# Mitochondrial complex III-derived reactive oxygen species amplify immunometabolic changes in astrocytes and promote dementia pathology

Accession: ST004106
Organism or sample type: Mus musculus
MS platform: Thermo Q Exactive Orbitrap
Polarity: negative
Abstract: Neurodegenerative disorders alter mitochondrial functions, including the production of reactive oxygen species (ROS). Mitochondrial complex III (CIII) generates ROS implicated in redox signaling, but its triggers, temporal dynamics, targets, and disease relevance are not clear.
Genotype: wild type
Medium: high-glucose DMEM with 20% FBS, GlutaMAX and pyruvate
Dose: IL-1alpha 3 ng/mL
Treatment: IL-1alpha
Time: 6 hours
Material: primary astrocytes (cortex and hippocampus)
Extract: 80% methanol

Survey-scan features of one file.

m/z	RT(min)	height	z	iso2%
204.970	2.98	6.5e4	-	-
117.004	2.98	5.3e4	-	-
159.015	3.00	1.2e5	-	-
182.988	3.02	4.7e4	-	-
514.284	3.02	4.1e4	-	-
112.981	3.04	9.0e4	-	-
99.006	3.06	1.9e5	-	-
211.010	3.06	7.0e4	-	-
174.986	3.09	1.1e5	-	-
172.991	3.15	2.0e5	-	-
197.963	3.15	1.9e5	-	-
226.978	3.15	1.7e5	-	-
182.046	3.15	1.6e5	1	-
107.036	3.15	1.5e5	-	-
194.988	3.15	1.5e5	-	-
163.062	3.15	1.4e5	-	-
121.052	3.15	1.3e5	-	-
170.944	3.15	1.3e5	-	-
108.057	3.15	8.7e4	-	-
134.072	3.15	7.8e4	-	-
175.062	3.15	6.7e4	-	-
186.078	3.15	6.4e4	-	-
135.067	3.15	5.3e4	-	-
205.073	3.15	4.0e4	-	-
101.981	3.15	4.0e4	-	-
187.062	3.15	3.9e4	-	-
248.960	3.17	8.9e4	-	-
152.978	3.17	4.7e4	-	-
158.910	3.21	8.7e4	-	-
112.991	3.21	5.8e4	-	-
112.982	3.24	1.4e5	-	-
112.982	3.24	1.1e5	-	-
165.979	3.24	7.1e4	-	-
121.041	3.37	8.7e4	-	-
163.040	3.41	2.1e5	1	-
116.907	3.41	7.3e4	-	-
118.904	3.43	7.7e4	-	-
155.002	3.45	4.9e5	-	-
112.999	3.54	6.0e5	-	-
115.076	3.54	2.3e5	1	-
199.007	3.54	4.9e4	-	-
222.937	3.54	4.3e4	-	-
122.025	3.58	3.1e5	-	-
159.030	3.58	1.3e5	-	-
301.104	3.58	6.3e4	-	-
277.059	3.61	1.3e5	1	32
183.102	3.61	1.1e5	-	-
241.083	3.65	1.1e5	1	-
98.949	3.72	1.9e5	-	-
100.946	3.72	7.8e4	-	-
100.985	3.74	5.6e4	-	-
94.925	3.78	6.9e4	-	-
246.981	3.78	6.5e4	-	-
114.936	3.80	4.0e4	-	-
121.041	3.80	3.9e4	-	-
188.986	3.83	1.1e5	-	-
149.061	3.83	6.7e4	-	-
105.019	3.83	5.9e4	-	-
155.002	3.89	4.9e5	-	-
92.928	3.89	9.8e4	-	-
119.947	3.92	2.7e5	-	-
121.944	3.96	9.3e4	-	-
159.066	3.98	1.1e5	-	-
236.093	3.98	4.2e4	-	-
114.936	4.00	4.5e4	-	-
202.108	4.07	7.1e4	-	-
105.019	4.11	5.8e4	-	-
114.936	4.14	4.3e4	-	-
206.082	4.16	1.7e5	-	-
173.118	4.16	4.8e4	-	-
131.071	4.18	9.3e4	-	-
147.012	4.18	8.3e4	-	-
166.051	4.18	7.8e4	-	-
150.056	4.20	2.2e5	1	-
204.043	4.20	1.9e5	1	34
250.069	4.22	3.9e4	-	-
105.019	4.24	5.7e4	-	-
114.936	4.24	4.5e4	-	-
165.055	4.31	9.3e4	-	-
169.087	4.31	8.4e4	-	-
156.912	4.37	1.5e5	-	-
372.156	4.37	4.8e4	-	-
122.072	4.40	7.3e4	-	-
447.078	4.40	5.3e4	1	-
105.019	4.42	6.7e4	-	-
438.026	4.42	5.2e4	-	-
371.059	4.44	2.3e5	1	-
729.087	4.44	4.8e4	1	-
432.989	4.44	4.3e4	-	-
375.030	4.46	2.1e5	1	-
435.052	4.46	1.4e5	1	-
411.007	4.46	1.3e5	1	37
517.042	4.48	7.4e4	1	20
495.060	4.48	7.2e4	1	-
391.005	4.48	4.5e4	-	-
457.034	4.52	1.2e5	-	-
172.098	4.55	3.9e5	1	-
105.019	4.55	6.1e4	-	-
170.833	4.55	5.3e4	-	-
290.063	4.57	4.0e4	-	-
287.088	4.59	7.0e4	-	-
265.041	4.59	5.5e4	-	-
263.044	4.61	1.8e5	-	-
227.067	4.61	1.6e5	1	-
241.018	4.66	6.7e4	-	-
105.019	4.77	6.5e4	-	-
192.066	4.81	4.2e5	1	-
122.025	4.81	2.7e5	-	-
158.082	4.81	1.9e5	1	-
323.021	4.83	5.2e4	-	-
105.019	4.92	5.6e4	-	-
116.972	4.97	3.1e5	-	-
135.971	4.97	8.7e4	-	-
138.987	4.99	6.9e4	-	-
209.045	5.14	5.2e5	1	-
188.093	5.14	5.8e4	-	-
105.019	5.17	6.1e4	-	-
190.054	5.19	4.1e5	-	-
122.033	5.21	4.0e4	-	-
249.063	5.25	1.1e5	-	-
236.009	5.28	5.3e4	-	-
260.054	5.30	7.2e4	-	-
134.061	5.30	4.3e4	-	-
155.002	5.32	4.3e5	-	-
121.052	5.36	4.5e4	-	-
201.035	5.39	3.9e4	-	-
174.023	5.41	4.9e4	-	-
158.910	5.43	1.0e5	-	-
122.025	5.45	2.5e5	-	-
188.035	5.45	5.6e4	-	-
198.088	5.47	3.8e5	1	-
118.969	5.47	1.1e5	-	-
340.987	5.47	5.4e4	-	-
155.002	5.54	4.2e5	-	-
260.981	5.54	3.9e4	-	-
181.009	5.56	1.6e5	-	-
234.080	5.58	2.0e5	1	-
258.984	5.63	8.2e4	-	-
201.016	5.65	5.2e4	-	-
112.999	5.69	5.6e5	-	-
201.035	5.69	4.4e4	-	-
202.051	5.74	2.1e5	1	-
117.056	5.76	3.1e5	1	-
178.978	5.76	9.3e4	-	-
328.151	5.76	4.0e4	-	-
383.029	5.80	7.8e4	1	-
176.038	5.80	7.1e4	-	-
195.114	5.82	5.1e4	-	-
147.066	5.89	9.4e4	-	-
201.035	5.93	5.3e4	-	-
133.992	5.99	4.2e4	-	-
155.002	6.02	4.4e5	-	-
303.083	6.02	5.1e4	-	-
243.062	6.04	2.9e5	1	-
143.991	6.04	1.1e5	-	-
107.036	6.04	6.6e4	-	-
201.016	6.04	6.3e4	-	-
279.039	6.06	9.8e4	-	-
365.031	6.08	3.3e5	-	-
465.032	6.08	6.9e4	-	-
177.022	6.10	1.2e5	-	-
155.002	6.15	4.7e5	-	-
301.026	6.15	1.2e5	-	-
195.088	6.15	7.8e4	-	-
514.672	6.17	1.2e5	-	-
201.016	6.17	7.5e4	-	-
144.103	6.17	6.1e4	-	-
281.054	6.17	4.4e4	-	-
161.082	6.19	2.6e5	1	-
165.077	6.19	2.5e5	-	-
225.098	6.19	1.1e5	-	-
201.035	6.19	5.4e4	-	-
245.078	6.21	1.2e5	1	-
531.004	6.23	6.2e4	-	-
318.994	6.23	3.9e4	-	-
109.041	6.28	6.0e5	-	-
124.051	6.28	5.4e5	-	-
177.078	6.28	5.1e5	-	-
122.036	6.28	5.0e5	-	-
198.078	6.28	4.5e5	-	-
130.041	6.28	4.5e5	-	-
138.067	6.28	4.2e5	-	-
118.041	6.28	4.0e5	-	-
160.063	6.28	4.0e5	-	-
186.078	6.28	3.8e5	-	-
127.051	6.28	3.6e5	-	-
185.083	6.28	3.2e5	-	-
172.063	6.28	3.0e5	-	-
202.073	6.28	2.8e5	-	-
166.062	6.28	2.8e5	-	-
139.051	6.28	2.8e5	-	-
135.056	6.28	2.6e5	-	-
121.041	6.28	2.6e5	-	-
105.046	6.28	2.5e5	-	-
184.062	6.28	2.3e5	-	-
141.067	6.28	2.3e5	-	-
133.041	6.28	2.1e5	-	-
154.062	6.28	2.0e5	-	-
149.047	6.28	1.7e5	-	-
193.073	6.28	1.7e5	-	-
178.062	6.28	1.5e5	-	-
108.057	6.28	1.4e5	-	-
151.062	6.28	1.4e5	-	-
152.046	6.28	1.3e5	-	-
153.067	6.28	1.3e5	-	-
191.057	6.28	1.1e5	-	-
200.057	6.28	1.0e5	-	-
119.025	6.28	9.9e4	-	-
231.978	6.28	9.5e4	-	-
169.051	6.28	9.5e4	-	-
91.030	6.28	9.3e4	-	-
199.073	6.28	9.2e4	-	-
140.047	6.28	9.2e4	-	-
116.025	6.28	9.1e4	-	-
188.057	6.28	8.8e4	-	-
182.046	6.28	8.5e4	-	-
155.036	6.28	8.4e4	-	-
146.036	6.28	8.3e4	-	-
165.067	6.28	7.6e4	-	-
81.046	6.28	7.3e4	-	-
234.976	6.28	6.5e4	-	-
146.046	6.28	5.9e4	-	-
176.093	6.28	5.2e4	-	-
149.036	6.28	5.2e4	-	-
199.098	6.28	5.0e4	-	-
141.012	6.30	3.9e4	-	-
515.174	6.32	5.0e4	-	-
217.034	6.34	1.3e5	-	-
501.665	6.34	6.2e4	2	-
192.990	6.34	5.3e4	-	-
359.046	6.36	6.0e4	1	-
500.657	6.36	4.4e4	-	-
217.022	6.36	4.0e4	-	-
220.009	6.38	6.0e4	-	-
425.040	6.40	2.0e5	1	26
366.033	6.40	6.9e4	-	-
447.034	6.43	1.1e5	1	-
507.043	6.43	8.4e4	1	26
591.013	6.43	6.5e4	1	-
242.013	6.45	4.8e4	-	-
367.028	6.45	4.6e4	-	-
155.002	6.47	4.8e5	-	-
379.004	6.47	6.9e4	1	-
201.035	6.47	6.1e4	-	-
269.013	6.47	4.7e4	-	-
204.066	6.49	1.5e5	1	-
485.048	6.49	4.0e4	-	-
226.083	6.49	4.0e4	-	-
201.018	6.53	6.9e4	-	-
381.005	6.53	5.0e4	-	-
122.025	6.55	2.7e5	-	-
357.061	6.55	1.6e5	1	-
220.065	6.55	4.0e4	-	-
155.002	6.58	4.9e5	-	-
274.036	6.58	7.8e4	-	-
274.024	6.58	4.7e4	-	-
147.045	6.60	2.4e5	-	-
162.023	6.60	1.8e5	-	-
227.997	6.60	5.6e4	-	-
214.015	6.60	4.1e4	-	-
612.100	6.62	4.5e4	1	-
114.056	6.64	5.4e5	1	-
158.046	6.64	2.4e5	-	-
530.097	6.64	1.1e5	1	33
255.029	6.64	5.5e4	-	-
277.011	6.64	5.1e4	-	-
193.033	6.64	3.9e4	-	-
164.077	6.66	1.6e5	-	-
552.092	6.66	5.6e4	-	-
352.136	6.66	4.9e4	-	-
486.063	6.66	4.1e4	-	-
155.002	6.68	5.7e5	-	-
103.040	6.68	5.4e5	1	-
95.025	6.68	3.6e5	-	-
91.030	6.68	2.3e5	-	-
110.036	6.68	2.1e5	-	-
140.046	6.68	1.5e5	-	-
168.078	6.68	1.4e5	-	-
92.025	6.68	1.1e5	-	-
81.046	6.68	1.1e5	-	-
112.052	6.68	8.1e4	-	-
164.126	6.68	6.0e4	-	-
169.098	6.68	5.2e4	-	-
260.059	6.68	4.0e4	-	-
388.086	6.70	5.0e5	1	12
411.141	6.70	3.1e5	1	14
222.030	6.70	2.1e5	-	-
448.095	6.70	1.9e5	1	28
470.089	6.70	1.9e5	1	14
165.069	6.70	1.6e5	-	-
282.038	6.70	8.0e4	-	-
635.155	6.70	7.1e4	1	35
201.035	6.70	6.8e4	-	-
247.078	6.70	6.8e4	-	-
224.027	6.70	6.5e4	-	-
364.042	6.70	4.5e4	-	-
262.048	6.70	4.3e4	-	-
156.912	6.72	2.5e5	-	-
351.132	6.72	2.3e5	-	-
249.049	6.72	2.3e5	-	-
493.144	6.72	1.3e5	1	18
553.152	6.72	1.0e5	1	33
186.041	6.72	7.8e4	-	-
112.922	6.72	7.2e4	-	-
575.147	6.72	5.5e4	-	-
717.158	6.72	5.0e4	1	-
292.067	6.72	4.8e4	-	-
286.067	6.72	4.4e4	-	-
740.212	6.72	4.2e4	-	-
160.907	6.72	3.9e4	-	-
160.062	6.74	2.2e5	-	-
160.071	6.74	5.0e4	-	-
328.077	6.76	5.5e4	-	-
164.060	6.76	5.3e4	-	-
404.060	6.76	4.5e4	-	-
267.091	6.78	6.4e4	-	-
150.067	6.80	5.3e5	-	-
136.051	6.80	5.0e5	-	-
124.051	6.80	4.5e5	-	-
157.052	6.80	4.3e5	-	-
123.056	6.80	4.1e5	-	-
131.036	6.80	3.8e5	-	-
122.036	6.80	3.1e5	-	-
189.078	6.80	2.6e5	-	-
172.063	6.80	2.0e5	-	-
105.046	6.80	1.6e5	-	-
141.067	6.80	1.3e5	-	-
205.073	6.80	1.2e5	-	-
212.094	6.80	1.1e5	-	-
192.089	6.80	1.0e5	-	-
188.083	6.80	9.0e4	-	-
153.067	6.80	8.9e4	-	-
192.078	6.80	8.7e4	-	-
190.073	6.80	8.4e4	-	-
201.089	6.80	8.0e4	-	-
241.084	6.80	7.7e4	-	-
243.099	6.80	7.5e4	-	-
188.057	6.80	7.5e4	-	-
230.104	6.80	7.4e4	-	-
221.104	6.80	7.4e4	-	-
156.057	6.80	7.2e4	-	-
222.077	6.80	7.2e4	-	-
204.089	6.80	7.0e4	-	-
147.056	6.80	6.9e4	-	-
201.035	6.80	6.7e4	-	-
334.078	6.80	6.6e4	-	-
190.062	6.80	6.6e4	-	-
199.062	6.80	6.5e4	-	-
211.074	6.80	6.4e4	-	-
242.104	6.80	6.3e4	-	-
199.073	6.80	6.2e4	-	-
237.089	6.80	5.9e4	-	-
217.073	6.80	5.2e4	-	-
231.088	6.80	5.2e4	-	-
152.083	6.80	4.9e4	-	-
172.052	6.80	4.6e4	-	-
139.062	6.80	4.6e4	-	-
227.105	6.80	4.5e4	-	-
231.100	6.80	4.5e4	-	-
278.116	6.80	4.5e4	-	-
251.105	6.80	4.4e4	-	-
240.100	6.80	4.4e4	-	-
274.070	6.80	4.4e4	-	-
194.093	6.80	4.2e4	-	-
353.049	6.80	4.2e4	-	-
264.100	6.80	4.2e4	-	-
226.109	6.80	4.1e4	-	-
233.104	6.80	4.1e4	-	-
176.057	6.80	4.1e4	-	-
258.099	6.80	4.0e4	-	-
217.108	6.80	4.0e4	-	-
229.084	6.80	3.9e4	-	-
234.099	6.80	3.9e4	-	-
232.084	6.80	3.9e4	-	-
145.052	6.82	5.5e5	-	-
133.052	6.82	5.3e5	-	-
147.067	6.82	5.2e5	-	-
120.057	6.82	4.9e5	-	-
173.083	6.82	4.2e5	1	-
134.036	6.82	3.7e5	-	-
162.067	6.82	3.5e5	-	-
175.062	6.82	3.5e5	-	-
135.068	6.82	3.4e5	-	-
163.062	6.82	3.4e5	-	-
158.072	6.82	3.1e5	-	-
177.078	6.82	3.0e5	-	-
146.072	6.82	2.8e5	-	-
198.078	6.82	2.8e5	-	-
130.041	6.82	2.7e5	-	-
118.041	6.82	2.6e5	-	-
138.067	6.82	2.4e5	-	-
144.057	6.82	2.4e5	-	-
186.078	6.82	2.3e5	-	-
202.073	6.82	2.0e5	-	-
185.083	6.82	2.0e5	-	-
127.051	6.82	2.0e5	-	-
200.094	6.82	1.8e5	-	-
201.078	6.82	1.7e5	-	-
187.062	6.82	1.7e5	-	-
166.062	6.82	1.6e5	-	-
